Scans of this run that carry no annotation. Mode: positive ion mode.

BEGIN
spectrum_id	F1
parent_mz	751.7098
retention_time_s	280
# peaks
86.0965:14.9
120.0814:49.8
121.0861:12.2
159.0969:13.6
160.0924:11.6
167.0848:11.2
186.1279:20.5
187.1263:12.0
217.0976:23.3
218.0990:13.6
229.1581:12.2
230.1522:15.1
234.1243:31.7
245.0916:33.7
262.1180:100.0
281.1330:11.0
326.1988:12.0
344.1538:12.8
361.1895:13.7
429.2494:18.7
622.7805:12.8
727.3071:13.0
END

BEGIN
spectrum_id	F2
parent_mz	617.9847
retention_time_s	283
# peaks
110.0732:48.3
120.0786:59.6
129.1029:52.0
156.0729:34.5
184.0793:34.9
195.1170:37.0
227.1103:25.4
235.1193:50.1
244.1276:100.0
266.1316:34.5
267.1294:26.0
278.1557:25.1
296.1571:33.9
324.1144:30.3
341.1831:65.4
363.1890:33.9
388.6530:26.0
393.9663:39.7
491.1839:24.8
540.0066:57.2
558.2831:36.1
615.3061:34.9
END

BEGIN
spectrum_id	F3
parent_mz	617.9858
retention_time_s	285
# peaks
84.0500:54.4
102.0571:46.5
124.0237:42.6
129.1020:93.6
133.0826:43.6
197.1213:39.1
225.1104:40.1
235.1108:52.0
244.1312:100.0
249.0905:51.5
264.1241:40.6
266.1290:66.4
338.0573:41.6
341.1841:64.4
354.6763:45.0
363.1772:38.6
420.2152:43.1
468.7449:46.5
476.2546:40.6
540.0032:97.5
541.5293:42.1
558.0187:87.6
END

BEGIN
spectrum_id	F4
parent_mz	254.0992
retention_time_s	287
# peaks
87.0469:11.7
93.0457:11.9
98.9823:12.2
110.0711:28.3
114.9554:11.4
120.0800:26.3
124.0943:11.2
150.0589:11.9
154.0637:32.8
168.0466:11.7
172.0932:14.0
180.0638:13.0
181.0767:100.0
182.0610:13.8
182.0788:22.8
187.1148:14.1
209.0707:42.4
210.0744:29.0
227.0803:67.1
231.9462:12.8
237.0649:19.3
252.1600:17.1
END

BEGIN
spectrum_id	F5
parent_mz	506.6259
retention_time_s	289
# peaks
84.0439:14.8
84.0823:14.5
102.0582:17.1
110.0714:13.9
120.0836:13.7
129.1011:35.6
136.0749:100.0
169.1324:20.4
184.1490:11.0
185.1632:11.6
197.1277:24.4
201.1220:26.6
207.1130:22.9
213.0907:11.0
229.1271:10.7
230.1222:10.9
235.1085:11.6
243.1344:10.7
259.0921:14.8
326.1677:11.4
352.1694:14.0
409.2060:12.7
END

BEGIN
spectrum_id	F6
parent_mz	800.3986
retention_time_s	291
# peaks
86.0972:10.2
104.0562:7.2
120.0813:100.0
121.0861:10.1
141.1089:7.5
159.0921:10.7
169.0970:8.5
186.1232:24.0
214.1204:10.5
230.1066:7.7
262.1156:21.1
267.1475:78.2
268.1544:9.6
269.1531:8.3
295.1440:37.3
296.1462:9.0
316.1596:9.1
316.1862:8.8
409.1876:23.9
410.1887:9.3
508.2531:11.7
617.8373:7.8
END

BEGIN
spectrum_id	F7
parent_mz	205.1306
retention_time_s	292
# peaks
61.9321:4.7
65.0282:6.2
79.0577:6.7
99.0807:4.7
101.0564:5.2
102.0944:8.8
103.0555:15.6
105.0698:100.0
106.0727:14.2
112.8973:4.8
115.0500:4.4
116.0470:5.2
130.0650:5.1
132.0869:5.1
133.0649:5.8
143.0704:5.5
144.0802:11.0
145.0631:5.0
153.0714:6.1
159.1235:4.7
169.8863:5.7
196.0228:4.5
END

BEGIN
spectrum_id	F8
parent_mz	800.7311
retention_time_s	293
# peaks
120.0808:100.0
121.0841:20.5
141.0993:12.5
159.0920:20.5
186.1227:37.1
187.0658:9.9
229.1504:11.6
244.0942:9.8
262.1184:15.7
267.1496:91.4
268.1517:21.5
276.1369:11.1
284.1013:14.1
295.1426:23.9
296.1418:24.3
314.1686:15.1
316.1625:18.7
409.1865:40.6
508.2596:13.5
617.8237:11.1
780.3396:11.8
798.4964:10.4
END

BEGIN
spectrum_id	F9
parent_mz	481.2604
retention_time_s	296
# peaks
84.0784:10.1
110.0717:22.3
115.0916:14.7
116.0710:16.7
159.0862:16.2
188.0688:15.7
200.9372:8.1
206.1268:8.1
226.1324:8.1
227.1302:7.9
254.1440:7.8
277.0952:7.6
300.0424:7.8
303.1228:9.6
303.1527:11.4
311.1618:8.1
322.9193:8.0
325.9914:8.1
364.1808:10.3
380.1441:7.7
456.2266:9.1
481.2599:100.0
END

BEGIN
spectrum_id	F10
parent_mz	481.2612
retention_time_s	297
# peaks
85.0822:9.5
91.0545:9.8
96.0862:11.2
100.0963:10.2
119.0459:10.4
123.1196:11.3
129.1040:17.1
138.0582:9.9
143.0708:10.7
172.0945:16.7
209.1058:10.0
267.1342:11.3
284.1649:9.8
317.1269:13.2
321.6671:11.9
356.9118:10.9
379.6680:9.8
384.0301:9.9
396.1970:9.9
439.1518:10.0
468.4554:9.9
481.2622:100.0
END

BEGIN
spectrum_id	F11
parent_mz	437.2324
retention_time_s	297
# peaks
84.0811:16.3
86.0987:24.0
110.0722:13.0
116.0706:21.1
129.1011:18.9
181.0654:12.2
186.1153:14.6
195.0855:13.7
203.1130:13.0
213.0949:12.5
220.0505:12.7
231.1868:12.2
243.1864:12.0
246.1558:12.7
254.0968:12.7
267.1179:12.5
287.1200:17.5
313.2169:13.2
347.1923:16.8
376.1438:18.9
377.1756:14.9
437.2336:100.0
END

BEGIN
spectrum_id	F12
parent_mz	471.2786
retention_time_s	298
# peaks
86.0948:18.3
110.0710:27.4
110.0920:23.6
159.1159:18.9
168.1202:18.3
172.0984:31.7
186.1242:29.6
197.1320:30.6
199.1119:36.0
200.1436:23.2
201.1094:21.3
213.1611:18.9
214.1228:23.4
223.1778:35.7
226.1041:22.6
227.1533:32.1
251.1743:20.6
269.1882:100.0
312.1921:31.5
326.2061:32.8
339.1501:20.2
397.0085:22.3
END

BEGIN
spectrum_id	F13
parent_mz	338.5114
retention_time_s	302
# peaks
84.0810:14.6
93.0448:11.1
104.0525:17.6
107.0854:10.7
110.0718:66.3
120.0803:12.6
130.0848:11.6
147.1099:19.3
154.0636:12.6
155.0896:11.1
159.0869:15.2
181.0759:72.4
181.1349:10.5
199.0860:100.0
200.0909:16.7
209.0716:25.3
223.9987:12.1
227.0823:34.6
240.1364:12.2
244.1650:22.9
271.0749:14.3
281.0770:10.6
END

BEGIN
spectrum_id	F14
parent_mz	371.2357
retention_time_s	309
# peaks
76.9053:7.1
84.0834:8.1
101.0269:6.8
103.0589:7.1
110.0687:12.6
113.0764:10.0
117.0917:6.7
120.0797:9.8
128.0711:7.8
148.0561:6.9
158.0840:9.1
160.0797:7.5
202.9650:6.8
220.0704:7.2
262.8456:7.6
265.1549:7.7
288.0270:6.9
294.6874:8.3
302.1560:7.4
325.1548:9.9
329.1879:19.9
371.2382:100.0
END

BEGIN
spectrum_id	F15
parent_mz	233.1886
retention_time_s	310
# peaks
59.0640:10.5
87.0421:21.5
112.0725:12.3
114.9783:13.3
119.0862:24.4
121.0983:17.2
126.9846:10.8
131.0523:10.9
131.0840:10.8
142.0449:11.1
146.1058:10.9
158.1089:10.3
161.0990:34.4
162.0966:12.0
166.0471:10.6
172.0872:11.1
201.1291:22.6
202.1378:14.4
203.1363:15.7
217.1581:100.0
218.1584:17.9
233.1864:54.2
END

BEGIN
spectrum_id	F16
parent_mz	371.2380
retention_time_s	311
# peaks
101.9500:11.7
128.0913:10.3
130.0630:14.7
156.0767:14.1
161.0696:10.9
167.0655:26.8
173.1396:10.7
178.0786:11.3
185.0681:11.9
219.1159:10.6
223.0855:11.3
239.0956:10.6
251.1528:13.9
265.9388:11.6
266.1262:15.2
269.0934:11.1
270.1644:11.4
288.0708:10.1
307.0197:16.1
312.1218:11.7
329.1896:34.9
371.2386:100.0
END

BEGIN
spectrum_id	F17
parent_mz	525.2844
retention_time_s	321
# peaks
129.1035:16.6
146.0600:8.5
188.0939:10.3
205.1085:9.7
214.0316:8.3
249.1263:9.7
267.1214:9.3
268.1376:9.2
279.0299:9.0
289.1241:9.3
313.1977:9.7
327.1361:10.2
329.1922:9.2
335.0863:8.7
354.1402:10.1
355.1509:8.9
400.6588:10.3
410.2529:11.0
463.6511:8.9
478.2791:10.1
499.5289:8.8
525.2813:100.0
END

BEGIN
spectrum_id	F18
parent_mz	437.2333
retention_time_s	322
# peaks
87.0457:10.3
95.0616:10.7
98.9773:9.3
101.0707:9.7
110.0696:11.0
113.0076:11.8
116.0721:9.4
120.0820:11.1
129.1014:8.9
195.1239:9.8
209.1278:9.4
213.0846:13.0
215.0390:9.4
215.8910:9.7
259.1427:13.3
279.1628:9.4
280.1396:11.1
282.1365:9.7
293.1637:10.5
299.1054:9.9
358.9882:12.2
437.2329:100.0
END

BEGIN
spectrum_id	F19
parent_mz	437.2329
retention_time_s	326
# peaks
119.0918:8.4
121.0674:7.9
130.0677:8.8
139.1105:9.1
157.1304:7.9
159.0900:8.0
174.0193:8.2
178.9947:8.2
191.0359:8.8
195.0689:8.0
197.1253:10.7
211.1485:9.6
215.0051:9.3
215.1350:8.5
307.1342:8.1
317.1004:10.1
319.8568:8.5
326.9813:9.3
341.0839:8.0
371.2203:16.3
397.1014:8.0
437.2329:100.0
END

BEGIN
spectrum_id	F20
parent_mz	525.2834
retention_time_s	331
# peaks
127.9901:8.8
129.1057:14.6
139.0123:8.3
144.0897:10.3
156.2026:9.5
167.0928:8.3
187.1493:9.2
204.0596:8.8
213.0877:8.1
240.1418:8.4
299.1230:9.2
299.1643:11.5
319.6796:8.2
325.1692:8.2
331.0056:8.6
344.0868:9.0
352.8625:11.5
371.1665:8.4
469.1869:8.3
482.1827:9.8
486.2375:9.6
525.2852:100.0
END

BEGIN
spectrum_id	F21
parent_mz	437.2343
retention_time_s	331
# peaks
116.0701:10.7
121.0327:11.4
122.0715:13.8
130.0870:10.2
131.0009:10.4
139.0568:11.9
169.0446:12.0
211.0643:10.4
239.0895:10.5
267.1461:11.3
268.0761:13.9
274.0500:11.0
278.1245:10.4
280.1171:11.0
307.0268:11.3
317.1421:10.4
337.0034:10.2
338.0845:11.0
347.1762:10.8
369.9344:10.7
435.3096:10.7
437.2309:100.0
END

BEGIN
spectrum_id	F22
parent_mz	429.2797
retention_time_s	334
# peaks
132.9002:6.5
133.0604:13.5
144.1036:6.7
159.1073:6.5
164.0954:7.8
172.0938:12.6
173.1356:7.7
179.0989:7.1
195.0624:7.0
212.0611:10.0
229.1285:6.8
245.9951:7.3
272.0705:7.0
287.0992:10.4
289.1057:8.2
316.1909:7.5
316.9514:8.3
323.1533:9.2
326.2624:6.9
349.8656:7.3
387.2312:21.7
429.2780:100.0
END

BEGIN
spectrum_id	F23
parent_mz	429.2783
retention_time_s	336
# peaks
123.0463:5.7
129.1057:5.9
133.0650:19.6
137.0644:5.6
145.0193:6.6
167.0988:6.9
169.0781:5.5
210.1064:6.3
211.1494:6.0
226.0613:5.8
255.0059:5.7
271.0099:7.1
289.8921:6.6
299.8934:6.7
318.1353:6.3
321.0741:5.8
340.1011:9.3
341.0182:6.1
345.1849:7.1
387.2280:9.1
419.1261:6.6
429.2794:100.0
END

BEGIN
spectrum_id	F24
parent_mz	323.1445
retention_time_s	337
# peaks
86.0675:12.0
93.0701:13.9
99.0071:10.3
107.0891:14.1
121.0654:10.5
125.0922:11.3
138.9841:10.8
139.0567:17.0
160.0117:10.7
167.0273:11.0
173.0716:10.3
184.1025:10.3
215.0858:12.0
245.1454:10.3
251.1241:47.3
261.0793:12.6
267.1688:12.0
275.8516:10.5
280.0738:12.3
290.0309:15.0
290.1765:10.3
323.1439:100.0
END

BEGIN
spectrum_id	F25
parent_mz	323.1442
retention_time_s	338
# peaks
84.9608:10.7
93.0681:10.4
95.0829:10.0
102.0543:10.6
115.0997:11.2
124.1135:11.5
166.1007:12.2
166.9498:11.5
175.1041:10.1
176.8894:9.8
215.0536:10.6
230.1923:10.1
251.1244:19.3
253.0795:25.7
261.1305:10.9
269.1248:11.5
271.0975:11.0
278.0264:17.2
289.1048:18.2
289.2492:10.9
294.1516:11.2
323.1449:100.0
END

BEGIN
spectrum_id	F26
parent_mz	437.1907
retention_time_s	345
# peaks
60.9768:19.8
84.0784:23.8
84.1021:22.5
107.0503:24.1
121.0635:18.7
131.0876:17.9
167.9612:18.7
186.1177:24.1
198.1320:18.7
213.9944:18.2
215.0979:18.7
218.9428:18.7
239.1606:22.0
261.2278:21.1
262.0282:19.2
298.8692:18.2
317.1901:19.5
325.8548:20.6
335.0692:18.2
347.1584:18.4
387.2108:20.6
437.1950:100.0
END

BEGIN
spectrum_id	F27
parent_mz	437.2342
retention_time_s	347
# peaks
110.0708:12.6
125.0589:8.6
151.9980:10.0
158.0816:8.6
165.0038:12.2
165.0932:9.9
172.1001:15.3
173.0117:8.2
175.0282:8.7
179.9458:9.3
189.1344:8.8
223.1629:8.2
233.1063:8.1
241.1102:9.5
273.1202:8.3
279.0404:8.2
331.2157:10.2
338.9076:8.6
339.0833:11.6
371.2510:11.2
435.2394:13.6
437.2328:100.0
END

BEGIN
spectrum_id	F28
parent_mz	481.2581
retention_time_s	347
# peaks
101.0610:10.3
131.0055:7.6
135.0797:8.9
136.0894:7.2
139.1155:14.5
155.0088:8.4
164.9987:9.1
172.0941:15.9
173.0770:8.2
186.1067:7.6
229.0725:7.9
240.0773:8.4
244.0855:9.0
254.1000:8.7
275.1393:8.1
293.1337:7.8
297.0413:10.4
300.0487:7.7
301.1364:9.2
312.3898:9.3
319.1469:13.6
481.2597:100.0
END

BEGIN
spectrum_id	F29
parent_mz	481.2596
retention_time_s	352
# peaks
76.9994:7.0
95.0636:7.1
110.9766:11.1
113.1123:8.0
128.9815:11.8
144.0705:7.6
156.0728:11.9
156.1106:6.9
172.0959:28.2
183.0751:7.3
214.9167:7.3
254.1004:17.0
256.1007:9.9
284.9013:7.0
312.0838:7.7
323.1648:7.0
330.1669:7.0
333.1934:6.9
384.0753:7.1
403.0898:7.6
414.6899:7.1
481.2593:100.0
END

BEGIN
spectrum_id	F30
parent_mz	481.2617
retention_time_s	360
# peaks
76.9578:9.4
93.0704:7.5
105.0687:7.8
142.9493:7.4
165.0882:12.3
172.0947:19.0
197.1255:11.8
215.0600:7.6
225.1149:9.7
239.9698:7.8
251.1234:7.6
254.1041:14.7
268.1241:7.6
271.0400:7.5
293.9377:7.4
311.0705:9.0
317.0945:7.4
378.1389:8.9
437.2536:11.3
454.2330:7.6
455.2185:9.6
481.2589:100.0
END

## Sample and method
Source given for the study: environmental samples
MS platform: maXis
Preparation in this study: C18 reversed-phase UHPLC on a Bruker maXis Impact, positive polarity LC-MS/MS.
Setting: cave
Material: bacterial isolate
Study: Cave Bacteria Metabolic Profiling
MassIVE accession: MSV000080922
